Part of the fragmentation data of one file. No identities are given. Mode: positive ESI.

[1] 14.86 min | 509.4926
mass/charge | 56.0558 | 85.1008 | 114.0542 | 218.9369
abundance | 993 | 966 | 950 | 1000

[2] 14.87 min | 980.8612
mass/charge | 74.3601 | 84.0525 | 91.2950 | 97.7257 | 114.0501 | 114.3443
abundance | 592 | 516 | 1000 | 593 | 598 | 608

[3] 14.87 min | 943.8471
mass/charge | 80.6814 | 83.6718 | 88.6005 | 91.2937 | 91.3484 | 145.6590 | 176.6313 | 205.0855 | 214.5760 | 217.7542
abundance | 696 | 607 | 552 | 1000 | 678 | 774 | 769 | 860 | 732 | 802

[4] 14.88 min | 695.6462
mass/charge | 60.0256 | 92.0500 | 109.8638 | 127.9268 | 346.1255 | 353.2672 | 369.3489 | 370.3531 | 499.6743 | 514.1009 | 563.0798
abundance | 161 | 196 | 238 | 228 | 193 | 250 | 822 | 1000 | 222 | 238 | 240

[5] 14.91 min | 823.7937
mass/charge | 71.0854 | 109.8577 | 223.9385 | 378.9369 | 517.3891 | 550.5262 | 562.4344 | 563.5313 | 564.5417 | 606.1458
abundance | 1000 | 613 | 612 | 734 | 580 | 845 | 605 | 797 | 678 | 663

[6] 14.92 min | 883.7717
mass/charge | 63.0851 | 96.8685 | 158.9951 | 178.2210 | 240.1822 | 358.8113 | 566.5542 | 623.4018 | 852.7313 | 883.7733
abundance | 82 | 87 | 127 | 99 | 108 | 105 | 163 | 116 | 131 | 1000

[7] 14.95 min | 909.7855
mass/charge | 96.0313 | 101.0884 | 207.0418 | 233.1149 | 263.1636 | 341.7802 | 348.7835 | 366.8788 | 370.8920 | 625.5107 | 785.5511 | 909.7870
abundance | 36 | 53 | 47 | 59 | 48 | 45 | 52 | 50 | 47 | 56 | 48 | 1000

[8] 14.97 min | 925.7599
mass/charge | 80.5012 | 88.2425 | 156.2771 | 214.8301 | 306.8700 | 758.7726
abundance | 697 | 670 | 775 | 800 | 945 | 1000

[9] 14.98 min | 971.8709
mass/charge | 100.6994 | 112.6192 | 136.6369 | 184.2927 | 298.4024 | 461.3435
abundance | 703 | 758 | 917 | 882 | 963 | 1000

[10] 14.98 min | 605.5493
mass/charge | 53.0798 | 83.0623 | 85.8799 | 132.0196 | 179.1277 | 181.2094 | 428.4577 | 605.5469
abundance | 379 | 513 | 458 | 527 | 548 | 611 | 708 | 1000

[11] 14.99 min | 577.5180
mass/charge | 134.9257 | 365.1364 | 449.3008 | 455.8086 | 475.2177 | 500.9482
abundance | 720 | 978 | 854 | 1000 | 897 | 943

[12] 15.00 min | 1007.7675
mass/charge | 98.1350 | 196.2471 | 196.9217 | 442.2296 | 805.2173 | 875.1483 | 909.7848
abundance | 105 | 128 | 127 | 144 | 182 | 174 | 1000

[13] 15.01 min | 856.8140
mass/charge | 148.1500 | 384.1940 | 387.8851 | 554.5132 | 581.5408 | 582.5434 | 583.5373 | 691.7858 | 759.5358
abundance | 198 | 226 | 219 | 488 | 562 | 1000 | 268 | 244 | 221

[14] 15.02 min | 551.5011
mass/charge | 53.6399 | 60.5952 | 69.2384 | 91.2913 | 100.5224 | 179.1575 | 227.9676 | 551.4996
abundance | 429 | 479 | 486 | 700 | 518 | 620 | 575 | 1000

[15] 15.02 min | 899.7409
mass/charge | 93.8624 | 485.9183 | 535.1458 | 546.2534
abundance | 775 | 886 | 894 | 1000

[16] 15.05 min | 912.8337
mass/charge | 71.0853 | 85.1013 | 175.0799 | 352.9843 | 565.5512 | 639.5615
abundance | 796 | 557 | 332 | 433 | 1000 | 560

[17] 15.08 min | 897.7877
mass/charge | 62.9244 | 227.8491 | 308.2181 | 330.3221 | 654.9131 | 707.3892 | 897.7808
abundance | 83 | 87 | 114 | 109 | 95 | 104 | 1000

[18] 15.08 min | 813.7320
mass/charge | 66.9512 | 517.7141 | 728.1782 | 813.7245
abundance | 109 | 124 | 142 | 1000

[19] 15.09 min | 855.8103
mass/charge | 126.9390 | 185.8210 | 295.7401 | 376.8986 | 451.4281 | 490.1845 | 553.5060 | 581.5397 | 582.5330 | 735.0126 | 761.4764
abundance | 600 | 664 | 695 | 739 | 797 | 825 | 972 | 918 | 1000 | 796 | 814

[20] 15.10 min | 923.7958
mass/charge | 70.8879 | 70.9083 | 156.8982 | 160.8428 | 410.8927 | 756.1475 | 773.0045 | 923.8061
abundance | 122 | 122 | 169 | 154 | 163 | 175 | 165 | 1000

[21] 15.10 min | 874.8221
mass/charge | 149.9485 | 151.0986 | 157.8568 | 180.8266
abundance | 835 | 1000 | 884 | 858

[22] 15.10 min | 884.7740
mass/charge | 167.9841 | 242.9495 | 472.3894 | 530.3169 | 599.5026 | 841.6144 | 884.7731
abundance | 73 | 76 | 85 | 76 | 92 | 80 | 1000

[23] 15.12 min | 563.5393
mass/charge | 57.0702 | 71.0858 | 77.9428 | 85.1010 | 97.1014 | 111.1169 | 150.0630 | 174.8055 | 217.9590 | 403.1784 | 461.2845 | 549.6674 | 563.5392
abundance | 389 | 301 | 211 | 420 | 368 | 336 | 249 | 267 | 223 | 254 | 309 | 279 | 1000

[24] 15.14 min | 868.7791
mass/charge | 85.1010 | 92.9677 | 102.0811 | 315.2425 | 358.0661 | 374.8937 | 566.5195 | 567.5240 | 580.5338 | 581.5392 | 594.5525 | 595.5526 | 619.9459 | 868.7770
abundance | 49 | 58 | 53 | 55 | 55 | 53 | 198 | 308 | 188 | 235 | 285 | 316 | 56 | 1000

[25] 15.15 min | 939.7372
mass/charge | 366.0362 | 480.4619 | 535.5315 | 618.0922 | 841.7634
abundance | 130 | 145 | 149 | 151 | 1000

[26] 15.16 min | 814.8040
mass/charge | 57.0702 | 71.0854 | 99.0622 | 122.1454 | 184.2197 | 260.7559 | 276.8385 | 539.5263 | 540.5292 | 541.5383 | 809.8912
abundance | 561 | 444 | 395 | 481 | 406 | 401 | 383 | 580 | 1000 | 588 | 662

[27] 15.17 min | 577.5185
mass/charge | 61.0576 | 68.0648 | 156.9667 | 195.8699 | 200.2216 | 230.1246 | 556.5599 | 577.5105
abundance | 335 | 383 | 402 | 448 | 429 | 429 | 449 | 1000

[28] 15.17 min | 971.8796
mass/charge | 70.0493 | 159.8698 | 212.0990 | 233.9124 | 302.9339 | 516.0821 | 540.2277
abundance | 782 | 810 | 847 | 889 | 850 | 1000 | 908

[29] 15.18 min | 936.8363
mass/charge | 88.0631 | 253.3125 | 267.2961 | 367.2437 | 623.4995 | 651.5381 | 789.0472
abundance | 229 | 192 | 213 | 215 | 335 | 1000 | 239

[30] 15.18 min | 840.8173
mass/charge | 71.0854 | 75.0640 | 85.1006 | 95.0781 | 315.0274 | 537.3933 | 553.6320 | 565.5433 | 567.5526 | 589.2967 | 835.8571
abundance | 664 | 564 | 741 | 524 | 654 | 726 | 721 | 776 | 1000 | 731 | 841

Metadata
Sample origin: Homo sapiens
MS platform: Thermo Q Exactive Orbitrap
Study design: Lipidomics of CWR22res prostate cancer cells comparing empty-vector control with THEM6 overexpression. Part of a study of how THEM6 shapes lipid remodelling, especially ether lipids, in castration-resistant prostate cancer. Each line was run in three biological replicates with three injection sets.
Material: prostate cancer cells
Genotype: THEM6 overexpression
Extract: butanol-methanol 1:1
Strain: CWR22res
Run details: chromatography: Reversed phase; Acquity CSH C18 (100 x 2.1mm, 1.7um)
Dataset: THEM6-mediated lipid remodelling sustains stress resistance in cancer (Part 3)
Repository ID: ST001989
